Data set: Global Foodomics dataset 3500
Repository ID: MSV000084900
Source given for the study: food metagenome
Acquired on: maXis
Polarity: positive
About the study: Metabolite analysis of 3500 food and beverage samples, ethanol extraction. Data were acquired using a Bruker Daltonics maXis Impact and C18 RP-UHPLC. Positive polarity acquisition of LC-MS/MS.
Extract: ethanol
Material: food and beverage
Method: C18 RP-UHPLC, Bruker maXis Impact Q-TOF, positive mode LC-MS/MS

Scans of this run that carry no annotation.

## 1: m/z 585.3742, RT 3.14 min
84.083 <3>
102.092 <43>
123.117 <14>
124.120 <3>
128.108 <6>
166.157 <3>
184.168 <6>
202.108 <22>
203.113 <3>
284.184 <23>
285.191 <2>
302.196 <4>
324.218 <2>
385.271 <24>
386.276 <6>
402.213 <10>
403.212 <3>
467.352 <3>
485.354 <2>
558.019 <6>
585.375 <100>

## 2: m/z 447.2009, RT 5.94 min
133.062 <7>
181.085 <16>
188.083 <13>
204.079 <24>
205.081 <9>
219.100 <19>
220.103 <5>
232.106 <8>
235.131 <100>
236.131 <13>
253.141 <8>
358.138 <8>
366.138 <6>

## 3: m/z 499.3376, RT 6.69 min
341.209 <6>
467.312 <100>
468.318 <28>
481.335 <5>
499.345 <29>

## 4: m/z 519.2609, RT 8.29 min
251.047 <11>
252.052 <2>
307.060 <2>
307.107 <15>
308.116 <6>
363.171 <34>
364.175 <9>
419.236 <12>
420.241 <4>
475.304 <3>
519.261 <100>

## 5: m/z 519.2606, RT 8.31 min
251.045 <9>
307.107 <11>
308.112 <3>
363.174 <27>
364.171 <6>
419.236 <9>
519.263 <100>

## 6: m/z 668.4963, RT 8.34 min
133.087 <5>
195.088 <27>
196.093 <5>
281.247 <100>
282.252 <21>
283.257 <3>
331.098 <9>
363.168 <4>
519.270 <4>
622.028 <69>
623.039 <5>

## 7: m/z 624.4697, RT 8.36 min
281.247 <2>
393.970 <2>
475.993 <2>
477.990 <4>
540.007 <10>
558.017 <4>
622.029 <100>

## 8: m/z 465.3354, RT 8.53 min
465.332 <100>

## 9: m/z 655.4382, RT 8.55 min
308.276 <2>
309.270 <2>
655.440 <100>

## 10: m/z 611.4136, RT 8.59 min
611.415 <100>

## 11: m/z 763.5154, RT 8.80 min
184.077 <6>
283.269 <6>
284.262 <3>
309.277 <9>
761.511 <3>
763.518 <100>

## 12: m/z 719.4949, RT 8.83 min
184.074 <4>
283.265 <5>
577.521 <3>
717.476 <5>
719.491 <100>

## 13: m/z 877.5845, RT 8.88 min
89.062 <1>
133.086 <2>
309.280 <5>
310.283 <6>
311.288 <2>
873.632 <1>
874.630 <1>
877.585 <100>

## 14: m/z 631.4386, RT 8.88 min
283.265 <5>
284.270 <4>
309.278 <5>
629.430 <5>
631.440 <100>

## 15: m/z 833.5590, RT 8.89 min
133.085 <1>
184.073 <1>
309.278 <7>
310.281 <6>
311.290 <1>
830.595 <1>
833.560 <100>

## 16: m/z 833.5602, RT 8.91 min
133.085 <1>
283.265 <1>
309.279 <8>
310.282 <8>
311.283 <2>
354.311 <1>
830.615 <1>
831.538 <1>
833.559 <100>

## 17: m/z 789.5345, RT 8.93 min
133.087 <1>
184.073 <2>
309.278 <6>
310.282 <5>
311.285 <2>
786.594 <1>
789.533 <100>

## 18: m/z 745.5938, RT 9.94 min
175.131 <3>
184.073 <3>
309.281 <7>
310.285 <3>
601.517 <2>
602.515 <2>
603.537 <14>
604.539 <6>
605.547 <5>
709.392 <4>
741.977 <3>
742.465 <2>
743.490 <6>
743.947 <3>
745.597 <100>

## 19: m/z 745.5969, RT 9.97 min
184.077 <4>
306.279 <2>
308.298 <2>
309.278 <5>
310.283 <2>
603.537 <8>
604.531 <2>
605.552 <3>
606.550 <3>
709.383 <2>
743.420 <2>
743.476 <3>
743.952 <2>
745.596 <100>

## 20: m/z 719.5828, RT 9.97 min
184.073 <6>
309.279 <11>
310.286 <3>
575.519 <3>
577.525 <4>
717.488 <3>
717.553 <2>
719.579 <100>

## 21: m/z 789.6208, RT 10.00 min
133.085 <3>
184.073 <14>
185.078 <2>
283.268 <2>
309.278 <8>
310.284 <2>
603.570 <1>
605.555 <1>
786.525 <2>
787.053 <2>
787.508 <3>
787.979 <2>
789.623 <100>

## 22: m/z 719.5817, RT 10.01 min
184.074 <9>
309.277 <11>
577.524 <4>
717.432 <3>
717.476 <3>
717.540 <12>
719.581 <100>

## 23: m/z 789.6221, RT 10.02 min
184.073 <23>
185.077 <1>
309.278 <11>
310.280 <2>
311.293 <1>
603.540 <1>
786.537 <3>
787.043 <4>
787.536 <4>
787.995 <2>
789.623 <100>

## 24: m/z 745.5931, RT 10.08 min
87.045 <1>
184.072 <3>
309.283 <2>
310.284 <1>
601.524 <1>
603.537 <4>
604.541 <1>
605.555 <3>
606.562 <1>
743.448 <2>
743.489 <2>
743.949 <1>
745.595 <100>

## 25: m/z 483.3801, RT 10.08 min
481.347 <5>
483.379 <100>

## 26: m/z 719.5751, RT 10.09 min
184.071 <6>
309.278 <20>
575.500 <3>
577.518 <4>
717.548 <54>
719.580 <100>

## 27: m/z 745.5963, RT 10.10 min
184.074 <2>
309.277 <2>
310.284 <1>
601.511 <1>
603.532 <3>
604.543 <1>
605.556 <2>
709.387 <1>
743.483 <2>
743.749 <1>
743.999 <1>
745.597 <100>

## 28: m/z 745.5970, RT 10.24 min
133.084 <1>
184.072 <1>
309.275 <1>
310.287 <1>
603.536 <1>
605.545 <1>
743.485 <1>
745.595 <100>

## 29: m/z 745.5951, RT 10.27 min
184.073 <1>
309.277 <1>
310.281 <1>
605.556 <1>
743.483 <1>
745.595 <100>

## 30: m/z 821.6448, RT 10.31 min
297.281 <2>
309.278 <3>
525.290 <1>
765.184 <1>
821.647 <100>
